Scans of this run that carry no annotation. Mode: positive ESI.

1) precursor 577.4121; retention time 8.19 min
397.3479, 100 | 575.4131, 70 | 398.3517, 29 | 577.4118, 7 | 303.1847, 4 | 399.3592, 4 | 161.1334, 3 | 135.1143, 3 | 285.1818, 3 | 229.1651, 3 | 415.3519, 2 | 81.0739, 2

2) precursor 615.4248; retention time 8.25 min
615.4239, 100 | 395.3643, 2

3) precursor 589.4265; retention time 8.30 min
589.4293, 100 | 409.3460, 35 | 410.3512, 17 | 411.3515, 2 | 587.4060, 2

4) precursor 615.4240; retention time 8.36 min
615.4239, 100 | 401.2673, 9

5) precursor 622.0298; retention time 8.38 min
622.0298, 100 | 540.0073, 11 | 477.9907, 4 | 558.0170, 4 | 393.9707, 2 | 455.9886, 2 | 475.9951, 2 | 415.9714, 2 | 413.9763, 1 | 541.0088, 1 | 331.9546, 1 | 289.9435, 1 | 457.9824, 1 | 351.9577, 1 | 478.9913, 1 | 559.0204, 1

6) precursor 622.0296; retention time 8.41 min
622.0299, 100 | 540.0071, 10 | 477.9904, 4 | 558.0160, 4 | 475.9937, 2 | 455.9877, 2 | 393.9702, 2 | 541.0091, 1 | 415.9738, 1 | 413.9785, 1 | 331.9543, 1 | 351.9612, 1 | 289.9438, 1 | 457.9825, 1

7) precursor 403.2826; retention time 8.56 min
403.2827, 100 | 311.2956, 48 | 312.2996, 12 | 343.2701, 4 | 107.0845, 2 | 313.2910, 2

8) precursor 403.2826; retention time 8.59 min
403.2823, 100 | 311.2954, 25 | 312.2985, 9 | 400.3754, 2 | 401.3835, 2 | 321.2825, 2 | 343.2551, 2 | 337.2021, 2 | 125.0202, 1 | 385.3462, 1

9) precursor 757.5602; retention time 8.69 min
377.2672, 100 | 403.2823, 100 | 378.2711, 31 | 404.2874, 27 | 400.2548, 8 | 399.2513, 6 | 405.2939, 6 | 184.0728, 4 | 379.2742, 4 | 125.0223, 4 | 401.2465, 1 | 754.5008, 1

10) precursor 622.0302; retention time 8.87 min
622.0294, 100 | 540.0065, 11 | 477.9890, 4 | 558.0172, 4 | 475.9950, 2 | 393.9711, 2 | 455.9886, 2 | 415.9738, 2 | 541.0094, 2 | 413.9775, 2 | 331.9541, 1 | 351.9608, 1 | 289.9409, 1 | 457.9831, 1 | 353.9556, 1 | 269.9358, 1 | 478.9877, 1 | 559.0186, 1

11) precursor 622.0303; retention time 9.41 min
622.0307, 100 | 540.0075, 12 | 477.9904, 4 | 558.0173, 4 | 393.9702, 3 | 475.9945, 3 | 455.9875, 3 | 413.9760, 2 | 415.9736, 1 | 541.0117, 1 | 331.9547, 1 | 351.9584, 1 | 457.9830, 1 | 289.9433, 1 | 353.9562, 1 | 478.9870, 1 | 287.9473, 1

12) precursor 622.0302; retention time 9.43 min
622.0299, 100 | 540.0063, 12 | 558.0168, 4 | 477.9899, 4 | 475.9934, 3 | 393.9719, 2 | 455.9884, 2 | 541.0083, 2 | 415.9732, 2 | 413.9773, 1 | 331.9553, 1 | 351.9608, 1 | 457.9821, 1 | 478.9880, 1 | 269.9378, 1 | 289.9430, 1 | 329.9586, 1 | 559.0200, 1

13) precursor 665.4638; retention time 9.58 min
665.4623, 100 | 522.5240, 61 | 523.5279, 21 | 524.5099, 13 | 311.2961, 12 | 211.0914, 9 | 409.2224, 8 | 663.4588, 8 | 477.3575, 7 | 663.5845, 6 | 478.3495, 6 | 525.5207, 5

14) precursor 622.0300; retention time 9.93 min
622.0300, 100 | 540.0065, 12 | 477.9898, 5 | 558.0175, 4 | 455.9878, 2 | 475.9946, 2 | 393.9706, 2 | 415.9745, 2 | 413.9777, 2 | 541.0102, 1 | 331.9543, 1 | 351.9609, 1 | 289.9447, 1 | 478.9890, 1 | 457.9813, 1 | 269.9363, 1 | 353.9571, 1 | 559.0239, 1

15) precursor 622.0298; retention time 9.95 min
622.0299, 100 | 540.0065, 12 | 477.9897, 5 | 558.0168, 4 | 475.9953, 3 | 393.9719, 2 | 455.9872, 2 | 415.9730, 2 | 413.9769, 2 | 541.0082, 1 | 331.9537, 1 | 351.9620, 1 | 289.9430, 1 | 353.9565, 1 | 457.9858, 1 | 269.9373, 1 | 333.9510, 1 | 478.9905, 1

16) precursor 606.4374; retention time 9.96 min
322.1649, 100 | 276.1598, 37 | 606.4341, 27 | 304.1539, 27 | 434.2918, 21 | 323.1624, 17 | 546.4160, 13 | 277.1623, 10 | 435.2971, 9 | 305.1530, 9 | 547.4238, 6 | 388.2820, 5 | 217.1211, 5 | 324.1698, 4 | 604.4246, 4 | 133.0976, 4 | 247.2402, 4 | 262.1464, 3

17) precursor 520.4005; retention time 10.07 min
250.1443, 100 | 520.4013, 38 | 251.1484, 22 | 191.1066, 19 | 296.1493, 18 | 278.1374, 17 | 408.2748, 15 | 232.1354, 14 | 190.1231, 10 | 149.0937, 10 | 209.1146, 9 | 163.1131, 7 | 362.2711, 6 | 481.3687, 6 | 219.1018, 5 | 297.1595, 5 | 252.1460, 5 | 208.1333, 5

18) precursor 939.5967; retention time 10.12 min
939.5977, 100

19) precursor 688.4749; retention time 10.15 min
688.4790, 100 | 686.4627, 13 | 628.4534, 13 | 516.3271, 12 | 308.1460, 11 | 629.4565, 7 | 576.3504, 7 | 244.1313, 6 | 404.2041, 5 | 550.5220, 4

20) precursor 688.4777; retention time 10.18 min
688.4741, 100 | 686.4650, 17 | 628.4562, 12 | 629.4624, 10 | 576.3536, 8 | 244.1312, 7 | 516.3458, 6

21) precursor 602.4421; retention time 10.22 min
602.4388, 100 | 600.4269, 18 | 490.3178, 18 | 488.2978, 9 | 395.3701, 5 | 491.3159, 3 | 177.0861, 3 | 311.2867, 3 | 319.1885, 3 | 413.3816, 3 | 599.4611, 3

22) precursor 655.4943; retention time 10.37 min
655.4908, 100 | 653.5349, 41 | 652.5148, 10 | 319.2225, 9 | 375.2403, 7 | 401.2345, 5

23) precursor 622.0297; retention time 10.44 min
622.0298, 100 | 540.0070, 13 | 477.9892, 5 | 558.0165, 5 | 475.9939, 3 | 393.9699, 3 | 455.9883, 3 | 415.9716, 2 | 413.9771, 2 | 541.0093, 2 | 331.9542, 2 | 351.9609, 1 | 289.9435, 1 | 353.9564, 1 | 291.9387, 1 | 457.9820, 1 | 478.9905, 1 | 559.0214, 1

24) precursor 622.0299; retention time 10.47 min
622.0294, 100 | 540.0065, 11 | 477.9899, 5 | 558.0172, 4 | 455.9891, 3 | 475.9930, 3 | 393.9697, 2 | 413.9775, 2 | 415.9730, 2 | 541.0079, 2 | 331.9536, 1 | 351.9606, 1 | 289.9430, 1 | 478.9910, 1 | 329.9575, 1 | 353.9550, 1 | 457.9833, 1 | 291.9390, 1

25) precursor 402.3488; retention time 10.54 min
137.0594, 100 | 177.0915, 66 | 402.3497, 44 | 138.0663, 36 | 136.0533, 23 | 178.0959, 13 | 163.0735, 12 | 109.0642, 9 | 150.0674, 8 | 149.0944, 7 | 191.1097, 5 | 192.1160, 5 | 151.0784, 5

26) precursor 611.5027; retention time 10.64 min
611.5026, 100 | 236.2362, 37 | 411.3616, 25 | 609.4820, 20 | 609.3450, 18 | 323.2567, 13 | 241.0743, 11 | 264.2656, 8 | 324.2664, 7 | 221.0420, 7 | 169.0462, 7 | 321.2504, 6 | 282.2736, 6 | 239.0531, 5 | 412.3610, 5 | 608.5001, 5

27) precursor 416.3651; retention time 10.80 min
151.0747, 100 | 416.3653, 20 | 191.1064, 16 | 152.0801, 15 | 150.0668, 15 | 177.0909, 9 | 123.0800, 4 | 192.1102, 3 | 205.1225, 3 | 164.0831, 2 | 122.0726, 2 | 135.0801, 2 | 95.0854, 2 | 163.0755, 2 | 165.0909, 1 | 163.1104, 1 | 107.0479, 1 | 178.0948, 1

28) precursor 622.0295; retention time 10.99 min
622.0298, 100 | 540.0065, 12 | 477.9896, 5 | 558.0173, 4 | 475.9940, 3 | 393.9698, 3 | 455.9879, 2 | 413.9773, 2 | 541.0101, 2 | 415.9735, 2 | 331.9538, 2 | 351.9607, 1 | 353.9541, 1 | 289.9422, 1 | 457.9836, 1 | 478.9898, 1 | 291.9386, 1 | 329.9560, 1

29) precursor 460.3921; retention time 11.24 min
428.3651, 100 | 203.1062, 99 | 217.1221, 62 | 165.0906, 51 | 204.1134, 40 | 429.3702, 33 | 189.0898, 32 | 176.0827, 31 | 205.1204, 24 | 177.0914, 23 | 218.1253, 14 | 164.0810, 14 | 190.0982, 13 | 175.0747, 13 | 191.1046, 10 | 166.0977, 8 | 231.1367, 7 | 413.3418, 6

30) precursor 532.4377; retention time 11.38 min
207.1014, 100 | 165.0920, 33 | 208.1044, 11 | 431.3911, 6 | 149.0963, 6 | 282.2779, 5 | 473.3921, 5 | 147.0792, 4 | 135.0835, 3 | 153.0899, 3 | 166.0975, 3 | 474.3999, 3

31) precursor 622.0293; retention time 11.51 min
622.0294, 100 | 540.0066, 12 | 477.9902, 5 | 558.0164, 4 | 475.9936, 3 | 393.9695, 2 | 455.9859, 2 | 413.9769, 2 | 415.9721, 2 | 541.0096, 1 | 331.9544, 1 | 351.9610, 1 | 289.9413, 1 | 457.9872, 1 | 353.9563, 1 | 287.9479, 1 | 559.0181, 1 | 478.9884, 1

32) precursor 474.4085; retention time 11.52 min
428.3657, 100 | 203.1061, 62 | 165.0906, 52 | 217.1218, 46 | 204.1138, 45 | 429.3669, 38 | 176.0827, 29 | 189.0897, 21 | 205.1212, 20 | 164.0837, 19 | 177.0885, 15 | 190.0990, 12 | 218.1284, 12 | 175.0741, 9 | 231.1355, 7 | 191.1054, 7 | 413.3458, 7 | 206.1254, 6

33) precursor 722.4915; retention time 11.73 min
551.3286, 100 | 607.3918, 94 | 495.2669, 84 | 663.4542, 64 | 608.3953, 44 | 552.3323, 36 | 664.4566, 31 | 496.2693, 29 | 439.2037, 14 | 553.3375, 8 | 609.3992, 7 | 665.4617, 6 | 440.2054, 4 | 497.2705, 3 | 685.4377, 2 | 383.1425, 2 | 363.1726, 1 | 666.4649, 1

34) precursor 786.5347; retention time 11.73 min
124.0870, 100 | 607.3911, 50 | 663.4497, 41 | 551.3239, 39 | 495.2656, 34 | 608.3956, 23 | 552.3312, 21 | 664.4619, 15 | 496.2680, 13 | 125.0898, 11 | 126.0607, 8 | 553.3375, 6 | 439.2005, 6 | 497.2678, 5 | 609.3944, 5

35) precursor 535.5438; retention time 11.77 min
282.2792, 100 | 299.3047, 21 | 283.2824, 17 | 281.2948, 13 | 300.3101, 4 | 247.2403, 3 | 282.2207, 2 | 310.3115, 2 | 284.2916, 1 | 109.0999, 1

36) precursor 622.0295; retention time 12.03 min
622.0297, 100 | 540.0060, 11 | 477.9887, 5 | 558.0170, 5 | 475.9937, 3 | 455.9885, 3 | 393.9707, 3 | 415.9729, 2 | 413.9767, 2 | 541.0115, 2 | 331.9523, 1 | 351.9600, 1 | 289.9445, 1 | 457.9835, 1 | 478.9894, 1 | 269.9358, 1 | 353.9563, 1

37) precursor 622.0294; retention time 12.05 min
622.0295, 100 | 540.0063, 10 | 477.9890, 5 | 558.0179, 4 | 393.9708, 3 | 475.9947, 3 | 455.9889, 2 | 413.9772, 2 | 415.9720, 2 | 541.0092, 1 | 351.9605, 1 | 331.9541, 1 | 457.9839, 1 | 289.9425, 1 | 478.9911, 1 | 291.9389, 1 | 395.9665, 1 | 373.9638, 1

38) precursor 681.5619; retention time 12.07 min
681.5648, 100 | 339.2861, 17 | 337.2744, 11 | 601.5217, 8 | 418.3446, 7 | 679.5422, 6 | 309.2808, 5

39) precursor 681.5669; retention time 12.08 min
681.5683, 100 | 337.2718, 11 | 124.0873, 8 | 339.2905, 6 | 177.0919, 5 | 679.5593, 5

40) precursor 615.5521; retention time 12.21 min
283.2624, 100 | 284.2693, 17

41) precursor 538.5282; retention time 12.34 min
282.2788, 100 | 283.2834, 36 | 299.3047, 23 | 281.2971, 21 | 300.3086, 9 | 365.1691, 6 | 253.0403, 6 | 381.7977, 5

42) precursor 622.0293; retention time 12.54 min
622.0293, 100 | 540.0059, 12 | 477.9901, 5 | 558.0151, 4 | 475.9931, 3 | 393.9707, 3 | 455.9872, 2 | 413.9771, 2 | 415.9729, 2 | 541.0099, 2 | 331.9539, 1 | 351.9607, 1 | 457.9816, 1 | 289.9437, 1 | 353.9559, 1 | 478.9911, 1 | 333.9501, 1 | 290.9267, 1

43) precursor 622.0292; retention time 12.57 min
622.0292, 100 | 540.0065, 12 | 477.9888, 5 | 558.0165, 4 | 475.9939, 3 | 455.9865, 2 | 393.9697, 2 | 413.9769, 2 | 415.9726, 2 | 541.0089, 1 | 331.9536, 1 | 457.9840, 1 | 351.9620, 1 | 619.5275, 1 | 395.9658, 1 | 289.9417, 1 | 559.0184, 1

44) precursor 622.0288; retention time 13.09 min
622.0289, 100 | 540.0060, 12 | 477.9884, 5 | 558.0157, 5 | 475.9937, 3 | 393.9701, 3 | 455.9872, 2 | 413.9760, 2 | 415.9731, 2 | 541.0088, 1 | 331.9537, 1 | 351.9573, 1 | 289.9435, 1 | 287.9464, 1 | 478.9905, 1 | 559.0196, 1 | 457.9839, 1 | 353.9542, 1

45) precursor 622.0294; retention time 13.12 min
622.0294, 100 | 540.0068, 12 | 477.9877, 5 | 558.0161, 5 | 475.9936, 3 | 393.9702, 3 | 413.9773, 2 | 455.9890, 2 | 415.9738, 2 | 351.9603, 1 | 541.0084, 1 | 331.9560, 1 | 457.9836, 1 | 290.9268, 1 | 395.9655, 1 | 291.9360, 1 | 411.9819, 1 | 333.9506, 1

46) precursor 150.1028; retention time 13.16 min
109.0779, 100 | 133.0749, 97 | 148.0839, 95 | 150.0998, 65 | 125.1042, 56 | 96.0806, 54 | 107.0729, 51 | 110.0612, 49 | 147.0780, 49 | 123.0913, 47 | 110.0820, 47 | 136.0885, 46 | 111.0872, 43 | 122.0911, 41 | 83.0640, 31 | 135.0948, 31

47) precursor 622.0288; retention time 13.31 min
622.0287, 100 | 540.0056, 12 | 477.9890, 5 | 558.0167, 4 | 393.9704, 3 | 475.9938, 2 | 455.9878, 2 | 413.9755, 2 | 415.9724, 2 | 541.0076, 2 | 331.9539, 1 | 351.9591, 1 | 289.9426, 1 | 478.9890, 1 | 457.9820, 1 | 559.0209, 1 | 269.9353, 1 | 395.9660, 1

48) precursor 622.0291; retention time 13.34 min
622.0290, 100 | 540.0063, 12 | 477.9886, 5 | 558.0169, 4 | 475.9936, 3 | 393.9717, 3 | 455.9868, 2 | 415.9733, 2 | 413.9761, 2 | 541.0090, 2 | 351.9597, 1 | 331.9531, 1 | 457.9834, 1 | 289.9419, 1 | 478.9898, 1 | 559.0199, 1 | 269.9379, 1 | 311.9461, 1

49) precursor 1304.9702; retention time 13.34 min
701.9619, 100 | 703.9597, 47 | 702.9639, 18 | 1304.9786, 15 | 711.9509, 8 | 704.9576, 5 | 622.0213, 4 | 713.9548, 3 | 705.9863, 2 | 681.9537, 2

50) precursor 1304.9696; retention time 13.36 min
701.9617, 100 | 703.9586, 39 | 702.9696, 14 | 1304.9767, 11 | 711.9548, 6 | 622.0226, 5 | 704.9629, 4 | 681.9588, 4 | 713.9503, 3 | 683.9469, 2 | 705.9811, 2

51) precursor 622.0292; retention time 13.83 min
622.0290, 100 | 540.0059, 13 | 477.9885, 5 | 558.0168, 4 | 475.9930, 3 | 393.9691, 3 | 455.9865, 2 | 413.9768, 2 | 415.9705, 2 | 541.0078, 2 | 331.9540, 2 | 351.9595, 1 | 457.9820, 1 | 289.9417, 1 | 353.9566, 1 | 478.9899, 1 | 291.9371, 1 | 559.0186, 1

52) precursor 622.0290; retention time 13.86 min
622.0289, 100 | 540.0062, 12 | 477.9891, 5 | 558.0154, 5 | 475.9931, 3 | 393.9691, 3 | 455.9877, 3 | 413.9775, 2 | 415.9727, 2 | 541.0089, 2 | 331.9532, 1 | 351.9590, 1 | 457.9841, 1 | 289.9436, 1 | 353.9538, 1 | 478.9880, 1 | 329.9565, 1 | 291.9382, 1

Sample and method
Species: Homo sapiens
Mass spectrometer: maXis
Study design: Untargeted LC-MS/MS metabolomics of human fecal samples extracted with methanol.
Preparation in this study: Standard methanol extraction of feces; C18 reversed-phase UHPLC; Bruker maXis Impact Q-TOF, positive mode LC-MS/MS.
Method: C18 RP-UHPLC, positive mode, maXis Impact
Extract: methanol
Material: feces
Dataset: DDW fecal samples
Keywords: human, fecal
